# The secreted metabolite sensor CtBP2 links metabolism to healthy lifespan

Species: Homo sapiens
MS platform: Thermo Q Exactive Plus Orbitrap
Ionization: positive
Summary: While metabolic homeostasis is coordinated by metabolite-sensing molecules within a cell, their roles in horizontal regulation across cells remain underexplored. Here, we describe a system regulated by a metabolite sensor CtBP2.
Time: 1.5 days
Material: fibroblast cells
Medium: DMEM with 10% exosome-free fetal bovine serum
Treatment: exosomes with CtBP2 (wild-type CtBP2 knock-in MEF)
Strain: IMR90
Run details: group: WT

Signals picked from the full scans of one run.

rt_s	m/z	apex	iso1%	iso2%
345	112.112	7.1e4	-	-
345	262.139	5.0e4	-	-
346	91.058	5.9e4	-	-
346	94.065	2.2e4	-	-
346	93.057	1.5e4	-	-
346	129.576	1.4e4	-	-
346	90.055	1.2e4	-	-
346	152.092	1.2e4	-	-
346	124.075	1.3e5	7	-
346	138.581	8.8e4	-	-
346	108.081	5.0e4	-	-
346	277.165	4.6e4	25	-
346	269.160	3.7e4	-	-
346	279.181	3.2e4	-	-
346	110.096	2.9e4	-	-
346	171.076	2.3e4	-	-
346	173.092	1.6e4	-	-
346	127.123	1.5e4	-	-
346	140.764	1.3e4	-	-
346	133.521	1.3e4	-	-
346	169.097	1.2e4	-	-
346	187.107	1.2e4	-	-
347	116.143	8.4e4	-	-
347	159.112	8.0e4	11	-
347	155.081	2.9e4	-	-
347	129.138	2.8e4	7	-
347	132.138	2.5e4	-	-
347	132.958	2.3e4	-	-
347	98.096	1.9e4	-	-
347	173.128	1.9e4	-	-
347	171.112	1.9e4	-	-
347	252.207	1.6e4	-	-
347	268.202	1.3e4	-	-
347	165.100	1.3e4	-	-
347	129.576	5.5e4	-	-
347	131.154	1.2e4	-	-
348	276.155	1.3e5	10	-
348	147.594	8.1e4	-	-
348	294.181	2.8e4	17	-
348	148.096	1.4e4	-	-
